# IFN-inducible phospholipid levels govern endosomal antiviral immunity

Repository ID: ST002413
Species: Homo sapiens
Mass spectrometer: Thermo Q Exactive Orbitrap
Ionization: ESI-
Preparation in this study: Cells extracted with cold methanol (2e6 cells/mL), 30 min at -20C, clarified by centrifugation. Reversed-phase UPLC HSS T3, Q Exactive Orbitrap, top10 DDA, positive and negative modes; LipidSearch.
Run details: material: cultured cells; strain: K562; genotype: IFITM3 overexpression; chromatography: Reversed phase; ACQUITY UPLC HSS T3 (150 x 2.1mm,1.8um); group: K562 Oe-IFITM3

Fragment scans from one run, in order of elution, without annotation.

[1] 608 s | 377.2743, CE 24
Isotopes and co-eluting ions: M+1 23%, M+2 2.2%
53.982:67 56.582:81 73.524:90 152.934:83 157.643:87 176.744:81 199.778:100

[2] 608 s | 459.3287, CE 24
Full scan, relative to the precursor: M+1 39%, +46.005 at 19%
92.074:13 125.869:6 136.150:6 203.044:6 273.148:6 312.160:6 459.328:100

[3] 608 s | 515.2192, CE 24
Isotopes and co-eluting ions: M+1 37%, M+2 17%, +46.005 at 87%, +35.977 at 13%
92.076:36 139.947:17 296.290:23 383.120:100 384.121:28 393.461:18

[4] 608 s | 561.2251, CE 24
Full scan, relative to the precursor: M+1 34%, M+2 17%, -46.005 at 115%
92.074:21 115.919:23 162.057:17 258.061:23 322.212:24 383.121:100 384.122:31 453.325:21 538.917:26

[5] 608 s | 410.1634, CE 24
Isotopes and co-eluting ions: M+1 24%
61.987:31 73.043:15 183.901:22 243.074:18 325.187:100 326.188:30

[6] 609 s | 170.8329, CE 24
61.987:41 71.049:15 89.023:20 110.034:14 115.846:11 125.891:35 127.112:36 168.836:40 169.087:12 170.833:100

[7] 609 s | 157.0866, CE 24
57.974:7 59.012:9 89.023:6 98.938:7 100.932:30 113.096:4 113.925:29 115.920:100 116.928:6 157.086:16

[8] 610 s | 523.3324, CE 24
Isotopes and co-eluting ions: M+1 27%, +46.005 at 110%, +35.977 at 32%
61.987:100 83.975:12 149.016:13 206.260:14 277.304:15 391.234:61 456.716:14

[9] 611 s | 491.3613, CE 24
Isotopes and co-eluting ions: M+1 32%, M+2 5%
65.953:28 92.074:100 92.079:36 121.014:31 215.758:33 325.188:43

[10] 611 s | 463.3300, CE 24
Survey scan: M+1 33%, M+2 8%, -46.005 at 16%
59.013:100 61.987:52 124.908:10 146.966:12 332.176:10 347.292:10 461.335:21

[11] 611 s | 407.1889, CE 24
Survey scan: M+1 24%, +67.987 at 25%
61.987:41 92.076:46 131.053:26 180.812:25 243.072:30 325.185:68 339.201:100 340.205:31

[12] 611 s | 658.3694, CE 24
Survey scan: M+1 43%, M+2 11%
61.987:100 92.075:26 161.946:18 197.905:16 321.154:16 429.255:17 433.249:16 560.713:18

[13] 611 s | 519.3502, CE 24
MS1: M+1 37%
61.890:19 92.074:52 183.965:26 341.075:32 459.327:100

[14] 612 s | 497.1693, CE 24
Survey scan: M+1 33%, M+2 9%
61.987:34 92.072:49 92.077:57 126.138:29 167.131:26 300.992:38 345.002:27 364.926:30 450.897:32 497.168:100

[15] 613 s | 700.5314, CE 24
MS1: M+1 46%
61.987:100 92.072:20 92.077:17 111.006:16 182.801:18 237.215:15 281.250:57 282.249:16 437.276:16 567.299:16

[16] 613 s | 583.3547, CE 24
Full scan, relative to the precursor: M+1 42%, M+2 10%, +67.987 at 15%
62.791:22 89.704:22 144.607:24 148.460:29 170.275:23 170.695:23 235.616:23 349.979:23 383.374:24 391.235:100

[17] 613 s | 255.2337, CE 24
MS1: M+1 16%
253.217:1 255.233:100

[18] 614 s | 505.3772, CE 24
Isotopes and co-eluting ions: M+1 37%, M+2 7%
54.046:2 59.013:100 61.987:3 67.001:3 86.921:4 86.942:3 106.020:4 445.356:10 459.326:21 460.333:10

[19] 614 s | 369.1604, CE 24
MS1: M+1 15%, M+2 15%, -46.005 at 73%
59.889:41 61.987:41 83.049:55 99.008:45 164.820:52 233.910:55 245.788:44 311.169:100 346.809:49 360.163:49

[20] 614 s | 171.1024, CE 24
59.012:18 61.987:20 89.023:13 92.076:12 125.096:11 125.891:24 127.075:15 127.112:21 168.836:25 171.102:100

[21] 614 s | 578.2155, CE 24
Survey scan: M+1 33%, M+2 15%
55.978:13 59.368:12 61.987:100 70.224:13 105.821:16 108.550:14 111.337:12 231.409:14 231.458:14 355.033:15

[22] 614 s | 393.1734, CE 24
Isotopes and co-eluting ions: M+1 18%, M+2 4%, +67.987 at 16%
59.013:100 61.987:11 224.188:2 300.331:2 311.169:10 325.186:12 331.267:3

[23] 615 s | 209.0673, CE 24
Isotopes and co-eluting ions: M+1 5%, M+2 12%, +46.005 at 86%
59.012:27 61.987:58 76.969:37 92.072:25 92.077:27 117.947:25 119.962:43 176.858:22 207.013:37 209.066:100

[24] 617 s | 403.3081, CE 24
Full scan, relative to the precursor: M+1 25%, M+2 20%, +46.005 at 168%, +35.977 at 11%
61.987:100 92.075:49 103.974:41 178.172:39 231.896:48 269.034:96 327.182:57 334.279:50 380.805:50

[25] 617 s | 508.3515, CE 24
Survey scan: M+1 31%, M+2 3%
59.012:36 61.987:100 150.987:8 467.481:9

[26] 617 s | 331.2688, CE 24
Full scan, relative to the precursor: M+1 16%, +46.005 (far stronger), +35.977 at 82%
55.379:20 55.603:20 65.165:14 82.807:17 96.773:20 101.744:20 280.538:21 320.516:20 331.270:100

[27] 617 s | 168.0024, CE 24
59.012:22 61.987:94 63.940:12 68.994:11 83.024:100 109.040:15

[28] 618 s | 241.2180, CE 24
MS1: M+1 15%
59.013:7 61.987:21 92.076:5 107.844:4 160.922:3 179.091:4 197.155:4 241.217:100

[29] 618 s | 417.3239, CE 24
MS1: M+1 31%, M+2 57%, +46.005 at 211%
59.013:100 109.959:13 215.998:16

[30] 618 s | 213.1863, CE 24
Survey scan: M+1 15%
59.012:8 61.987:25 92.076:13 147.981:7 167.873:12 168.989:15 180.034:15 197.992:10 211.171:8 213.186:100

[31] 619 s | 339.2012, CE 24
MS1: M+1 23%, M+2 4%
61.987:2 189.064:1 256.234:1 339.201:100

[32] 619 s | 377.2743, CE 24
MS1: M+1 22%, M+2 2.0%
62.557:40 72.539:58 92.074:100 286.405:52

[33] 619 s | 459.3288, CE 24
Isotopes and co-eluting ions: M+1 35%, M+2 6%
51.035:1 51.038:5 107.095:1 185.011:1 283.264:4 397.093:1 459.328:100

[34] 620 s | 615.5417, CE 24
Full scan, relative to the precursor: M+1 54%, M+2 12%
57.961:2 61.987:6 88.124:3 92.077:3 264.904:2 283.233:3 283.265:100 284.269:15 506.007:3 585.231:3

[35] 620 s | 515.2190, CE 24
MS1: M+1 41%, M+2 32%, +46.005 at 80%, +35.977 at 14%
61.987:32 79.049:13 109.125:15 221.240:17 383.121:100 384.125:28 402.215:16 503.277:17

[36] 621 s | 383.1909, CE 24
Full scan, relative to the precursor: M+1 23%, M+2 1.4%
59.013:55 61.987:21 83.049:18 99.924:15 116.927:43 283.265:36 284.269:15 297.154:17 323.154:20 383.190:100

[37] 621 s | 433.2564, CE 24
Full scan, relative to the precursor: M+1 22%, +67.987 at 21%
59.012:38 127.000:59 169.872:18 224.050:15 283.265:100 351.253:56 352.260:21 365.266:32 408.083:21

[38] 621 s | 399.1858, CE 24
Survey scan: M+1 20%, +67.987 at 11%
67.988:17 92.926:19 115.920:21 125.854:16 207.102:18 207.891:17 399.184:100

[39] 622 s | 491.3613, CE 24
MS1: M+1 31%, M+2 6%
59.012:71 61.987:92 92.073:100 92.078:87 154.141:76

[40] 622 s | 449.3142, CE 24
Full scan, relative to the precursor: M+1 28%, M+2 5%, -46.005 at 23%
61.987:100 92.071:18 92.076:31 143.990:33 144.027:20 225.996:16 272.894:16 312.704:16 365.271:17

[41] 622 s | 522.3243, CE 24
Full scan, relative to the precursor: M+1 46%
61.987:100 63.953:7 91.861:8 92.074:20 111.091:8 140.184:11 272.748:10 293.179:8 334.764:9 391.234:27

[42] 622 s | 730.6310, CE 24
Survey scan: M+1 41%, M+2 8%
92.075:6 164.992:5 269.082:5 281.249:94 282.252:33 283.265:100 284.268:24 309.281:5 450.166:4 600.886:4

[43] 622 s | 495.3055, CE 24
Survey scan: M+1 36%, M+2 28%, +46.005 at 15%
55.992:11 61.987:14 283.266:100 284.268:43 302.822:12 314.788:15 355.433:14 485.542:14

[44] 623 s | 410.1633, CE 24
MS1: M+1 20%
61.987:16 92.072:12 92.077:13 154.001:13 189.000:12 288.067:15 299.090:12 325.185:100 326.187:37 391.234:17

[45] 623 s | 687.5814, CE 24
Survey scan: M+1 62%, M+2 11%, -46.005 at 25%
61.987:15 184.036:10 235.208:10 274.740:11 283.265:100 571.618:13 574.062:12

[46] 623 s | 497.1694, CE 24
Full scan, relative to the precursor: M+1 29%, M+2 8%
61.987:23 92.076:67 112.136:25 171.982:24 283.995:28 293.116:25 358.193:24 460.156:27 497.169:100

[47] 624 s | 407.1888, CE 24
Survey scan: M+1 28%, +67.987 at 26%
61.987:20 92.074:35 254.104:19 325.186:86 326.188:23 339.201:100 340.203:21

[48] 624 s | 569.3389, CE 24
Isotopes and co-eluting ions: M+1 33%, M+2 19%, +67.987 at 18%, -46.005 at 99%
60.017:24 103.875:27 134.969:31 252.779:33 283.262:43 391.235:100 392.233:66

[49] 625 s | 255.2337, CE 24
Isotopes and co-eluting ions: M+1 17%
253.217:2 255.233:100

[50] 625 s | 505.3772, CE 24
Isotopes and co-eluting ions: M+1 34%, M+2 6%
59.013:100 61.987:3 120.832:3 132.972:3 257.978:3 405.903:3 445.354:9 446.356:4 459.328:11 460.328:4

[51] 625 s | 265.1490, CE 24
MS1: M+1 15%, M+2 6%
61.987:21 92.076:30 96.959:21 192.806:19 198.865:17 223.942:17 265.148:100

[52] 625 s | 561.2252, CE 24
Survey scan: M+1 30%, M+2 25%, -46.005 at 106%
84.054:19 118.875:20 121.902:22 269.137:26 368.412:23 375.852:23 383.121:100 384.122:30

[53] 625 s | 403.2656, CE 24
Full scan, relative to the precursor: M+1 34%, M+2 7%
61.987:34 75.937:14 92.075:32 124.110:16 125.067:19 217.950:24 269.035:24 287.853:18 303.740:18 403.264:100

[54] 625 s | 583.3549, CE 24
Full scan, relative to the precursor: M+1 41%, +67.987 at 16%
92.071:27 92.077:36 132.906:24 238.815:25 309.927:26 391.234:100 392.237:29 505.218:26 523.171:24 523.326:38

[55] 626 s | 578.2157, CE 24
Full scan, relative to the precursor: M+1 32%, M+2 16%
51.943:12 61.987:100 120.961:16 140.849:14 245.051:16 278.160:15 384.118:19

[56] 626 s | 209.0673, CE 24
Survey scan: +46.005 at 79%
59.013:19 61.987:34 76.969:31 89.924:23 92.076:44 117.946:33 119.962:51 191.057:35 207.011:30 209.067:100

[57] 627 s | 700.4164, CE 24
61.987:100 90.032:9 105.933:10 123.915:9 150.928:9 215.926:9 255.233:9 281.249:55 282.253:10 577.273:12

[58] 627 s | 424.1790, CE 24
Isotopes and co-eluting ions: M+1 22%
61.987:27 67.005:17 92.073:42 176.985:17 339.201:100

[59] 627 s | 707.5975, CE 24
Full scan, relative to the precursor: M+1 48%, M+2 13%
61.987:100 64.015:9 179.071:9 192.177:10 259.155:11 275.996:10 480.876:12 500.553:10 512.312:11

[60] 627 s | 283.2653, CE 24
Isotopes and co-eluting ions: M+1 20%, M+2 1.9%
281.250:2 283.265:100

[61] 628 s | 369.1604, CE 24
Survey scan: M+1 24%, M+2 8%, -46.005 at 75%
60.034:8 61.987:100 119.911:8 122.961:9 147.158:9 283.265:11 311.169:28

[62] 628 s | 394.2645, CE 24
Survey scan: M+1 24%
59.013:100 60.016:15 61.987:40 92.074:11 136.921:10 150.039:12 311.169:47 325.186:57 326.188:18 384.749:13

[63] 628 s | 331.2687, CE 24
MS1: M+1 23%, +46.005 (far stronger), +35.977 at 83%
55.174:13 140.511:19 331.268:100

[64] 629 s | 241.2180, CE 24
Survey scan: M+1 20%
59.012:5 61.987:19 87.040:3 130.011:4 139.038:3 197.155:4 212.049:4 241.217:100

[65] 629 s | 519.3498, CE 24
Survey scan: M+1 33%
61.987:27 92.075:73 181.916:30 191.909:29 248.198:31 342.074:31 363.353:32 438.764:37 459.327:100 497.786:32

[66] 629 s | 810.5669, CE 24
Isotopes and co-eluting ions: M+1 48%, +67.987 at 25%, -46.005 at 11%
61.987:21 92.074:47 152.995:21 281.249:100 282.253:21 283.267:26 594.142:24 688.211:21 728.553:28

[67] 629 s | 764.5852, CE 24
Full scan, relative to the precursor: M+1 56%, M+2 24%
61.987:22 72.065:16 85.960:16 92.074:53 187.921:20 255.233:100 367.786:22 535.545:20 669.790:21

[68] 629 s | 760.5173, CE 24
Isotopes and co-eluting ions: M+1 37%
61.987:100 62.948:28 218.268:31 250.270:36 318.000:34 376.751:36 419.252:51

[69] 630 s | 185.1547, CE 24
59.012:22 61.987:23 92.074:22 100.932:19 115.920:31 116.927:29 125.015:14 141.091:17 141.127:15 185.154:100

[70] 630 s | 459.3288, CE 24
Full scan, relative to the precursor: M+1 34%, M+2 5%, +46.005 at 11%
51.035:1 51.038:5 92.075:1 244.052:1 459.328:100

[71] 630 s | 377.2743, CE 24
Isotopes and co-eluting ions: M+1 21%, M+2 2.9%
129.891:81 167.883:80 175.801:94 325.856:100

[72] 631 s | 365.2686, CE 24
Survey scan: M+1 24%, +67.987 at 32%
59.012:19 283.265:100 284.268:26 297.153:18 365.268:18

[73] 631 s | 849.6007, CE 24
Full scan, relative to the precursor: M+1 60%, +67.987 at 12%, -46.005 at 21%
61.987:100 92.073:30 160.163:11 255.234:54 256.240:11 281.249:34 282.252:14 311.296:22 774.596:15 776.083:14

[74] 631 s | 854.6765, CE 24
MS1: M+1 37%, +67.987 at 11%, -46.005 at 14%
61.987:80 83.890:30 92.074:100 324.364:34 384.817:38 485.969:36

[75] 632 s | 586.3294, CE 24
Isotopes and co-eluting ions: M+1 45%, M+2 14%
61.987:100 84.228:5 116.228:6 129.770:6 255.233:9

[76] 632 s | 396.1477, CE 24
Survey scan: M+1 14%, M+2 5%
55.062:7 61.987:36 69.911:8 82.065:9 92.075:18 96.079:10 255.234:20 311.170:100 312.174:20 339.202:21

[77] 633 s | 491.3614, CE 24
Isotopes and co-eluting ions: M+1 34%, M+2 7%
72.040:41 78.962:51 79.883:52 92.074:100 105.855:47 156.801:44 181.065:50 208.085:58

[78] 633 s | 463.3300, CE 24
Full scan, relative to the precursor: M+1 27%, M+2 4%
59.013:100 61.987:35 92.076:13 176.138:6 227.103:6 263.134:6 311.168:8 340.314:7 440.304:7 461.338:27

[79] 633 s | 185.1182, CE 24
59.012:41 61.987:42 78.916:14 115.919:51 141.091:22 185.117:100

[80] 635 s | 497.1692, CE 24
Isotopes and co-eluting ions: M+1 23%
54.894:30 61.987:41 93.126:34 171.983:81 497.168:100

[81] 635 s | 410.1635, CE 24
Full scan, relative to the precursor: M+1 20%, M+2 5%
61.987:19 74.023:11 116.986:11 209.035:15 325.185:100 326.190:16

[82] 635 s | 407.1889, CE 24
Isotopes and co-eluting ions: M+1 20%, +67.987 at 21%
61.987:18 92.077:31 111.974:20 169.012:22 181.143:19 181.779:19 325.185:59 339.200:100 340.207:25 357.943:21

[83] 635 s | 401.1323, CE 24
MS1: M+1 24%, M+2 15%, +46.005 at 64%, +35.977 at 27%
54.996:25 92.074:40 256.810:28 269.034:100

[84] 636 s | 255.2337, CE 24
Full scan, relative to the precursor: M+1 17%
253.217:2 255.233:100

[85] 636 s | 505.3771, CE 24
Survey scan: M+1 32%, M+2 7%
59.013:100 70.064:3 178.825:3 235.835:2 243.206:2 288.928:3 445.356:7 459.329:21 460.331:13 481.357:3

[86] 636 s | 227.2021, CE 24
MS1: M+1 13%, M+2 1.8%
59.012:4 61.987:17 66.973:3 80.056:4 92.073:8 104.956:3 123.860:4 132.112:4 225.185:9 227.202:100

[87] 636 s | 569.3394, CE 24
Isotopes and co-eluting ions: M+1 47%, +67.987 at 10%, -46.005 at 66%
79.056:14 131.974:18 391.234:100 392.237:25 466.775:18 501.874:19 523.329:32

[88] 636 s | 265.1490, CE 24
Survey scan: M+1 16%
61.987:24 83.024:10 92.075:41 96.959:21 122.925:12 265.148:100

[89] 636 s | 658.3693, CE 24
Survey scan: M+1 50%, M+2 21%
61.987:100 69.083:10 81.992:9 123.953:10 229.762:9

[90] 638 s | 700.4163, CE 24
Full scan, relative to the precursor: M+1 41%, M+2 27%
61.987:100 125.966:12 175.077:10 175.093:10 253.218:11 255.233:22 281.249:51 330.183:11 516.743:13 575.235:11

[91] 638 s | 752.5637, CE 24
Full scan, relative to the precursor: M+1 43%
57.978:18 92.076:18 208.166:19 232.734:19 303.235:35 305.249:100 339.181:18 352.374:19 360.296:18 524.708:22

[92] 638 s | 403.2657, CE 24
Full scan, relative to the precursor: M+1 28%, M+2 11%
61.987:33 68.068:17 92.076:83 108.914:18 269.036:44 373.867:22 403.265:100

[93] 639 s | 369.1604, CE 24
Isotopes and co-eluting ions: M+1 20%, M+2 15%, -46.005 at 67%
54.971:14 61.987:100 79.022:16 106.103:16 134.931:17 200.091:22 206.901:20 311.170:52 316.010:20 332.844:20

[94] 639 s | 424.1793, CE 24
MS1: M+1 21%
50.032:19 50.917:15 61.987:37 117.897:23 209.753:25 212.116:22 232.192:22 339.200:100 340.204:28 397.293:21

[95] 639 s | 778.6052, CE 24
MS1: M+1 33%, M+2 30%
61.987:49 92.077:29 128.979:13 254.222:17 255.234:100 257.907:19 269.250:17 273.973:18 295.906:15 303.234:24

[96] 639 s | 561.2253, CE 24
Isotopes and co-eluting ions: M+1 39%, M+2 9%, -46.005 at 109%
81.913:17 138.944:19 275.778:19 281.173:18 345.356:21 383.122:100 384.121:36

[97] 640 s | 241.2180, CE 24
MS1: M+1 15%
59.012:8 61.987:24 83.024:4 120.985:4 215.914:4 241.217:100

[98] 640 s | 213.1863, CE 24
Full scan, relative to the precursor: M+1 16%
59.012:7 61.987:25 81.895:6 92.076:14 168.989:13 185.918:6 197.992:6 213.186:100

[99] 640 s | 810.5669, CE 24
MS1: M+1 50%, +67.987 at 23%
61.987:19 81.866:10 92.076:38 95.871:10 152.995:17 281.249:100 282.252:26 283.890:13 592.712:12 728.554:18

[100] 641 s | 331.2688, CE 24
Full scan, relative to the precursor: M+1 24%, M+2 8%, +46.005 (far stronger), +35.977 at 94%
61.987:18 92.076:36 112.985:24 331.268:100

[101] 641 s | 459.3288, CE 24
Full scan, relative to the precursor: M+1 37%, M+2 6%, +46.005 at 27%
51.035:2 51.038:5 58.088:1 459.328:100

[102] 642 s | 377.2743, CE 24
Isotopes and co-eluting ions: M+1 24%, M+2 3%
58.010:57 59.987:62 61.987:100 63.912:61 84.087:70 164.990:67 243.184:86 266.807:85

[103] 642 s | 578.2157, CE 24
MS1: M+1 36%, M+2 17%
61.987:100 65.944:17 76.975:17 92.071:21 92.076:36 286.249:20 385.820:22 429.791:23 451.374:23 540.253:20

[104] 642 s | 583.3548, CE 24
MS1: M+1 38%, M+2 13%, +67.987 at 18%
56.578:12 64.836:13 66.853:13 75.926:13 85.711:14 86.507:16 119.613:18 125.637:15 391.235:100 436.397:19

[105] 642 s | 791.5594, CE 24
61.987:10 231.026:5 253.218:13 255.234:21 281.249:100 282.253:24 604.715:5 728.562:10 730.577:13 731.572:9

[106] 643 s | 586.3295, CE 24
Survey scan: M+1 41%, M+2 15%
61.987:100 92.073:4 101.046:4 217.216:4 225.864:4 294.077:5 338.951:4

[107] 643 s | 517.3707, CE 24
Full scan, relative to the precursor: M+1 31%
92.073:64 176.210:25 383.122:35 388.884:24 517.368:100

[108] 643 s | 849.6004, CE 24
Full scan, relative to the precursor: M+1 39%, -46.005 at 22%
61.987:100 92.072:15 92.077:21 255.233:63 269.250:14 281.249:27 287.198:10 311.295:27 740.479:11 801.513:12

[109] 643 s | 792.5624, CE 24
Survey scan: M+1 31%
61.987:19 92.075:12 120.122:6 253.219:9 255.233:32 281.249:100 282.253:33 512.213:6 728.563:8 731.576:8

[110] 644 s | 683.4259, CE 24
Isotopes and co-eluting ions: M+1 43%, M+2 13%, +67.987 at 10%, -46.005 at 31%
67.924:28 158.975:39 357.697:38 505.322:100 506.326:52 512.083:36

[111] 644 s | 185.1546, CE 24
59.012:25 61.955:11 61.987:33 82.981:13 103.138:13 106.016:13 115.919:17 116.927:23 185.155:100

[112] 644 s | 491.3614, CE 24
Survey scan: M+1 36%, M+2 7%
92.076:100 311.168:57 366.739:43 396.676:46 471.943:41

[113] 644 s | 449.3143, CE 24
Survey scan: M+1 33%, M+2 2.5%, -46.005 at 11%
61.987:91 92.076:100 154.190:57 159.204:59 250.867:64 263.151:58 346.108:67

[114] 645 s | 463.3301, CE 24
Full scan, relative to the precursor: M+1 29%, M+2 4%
59.012:100 61.987:41 90.088:5 92.074:12 175.012:7 297.152:6 302.808:6 311.170:8 461.336:32

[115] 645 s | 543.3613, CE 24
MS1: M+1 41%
61.987:59 83.024:100 92.076:11 98.881:11 104.004:11 172.871:10 183.045:11 467.435:12 488.529:13 509.343:11

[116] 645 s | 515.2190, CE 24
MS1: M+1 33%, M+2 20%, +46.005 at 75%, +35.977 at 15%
50.940:16 92.076:54 152.833:22 202.906:23 223.974:22 277.836:19 280.780:23 383.120:100 384.117:26 492.565:23

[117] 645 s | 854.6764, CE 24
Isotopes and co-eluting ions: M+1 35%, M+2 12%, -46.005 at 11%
61.987:90 68.917:60 92.073:100 114.140:56 128.012:62 130.975:56 170.163:59 284.844:59

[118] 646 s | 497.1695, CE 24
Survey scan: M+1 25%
55.998:12 61.987:23 67.089:14 74.876:13 124.161:14 276.131:16 390.906:15 497.167:100
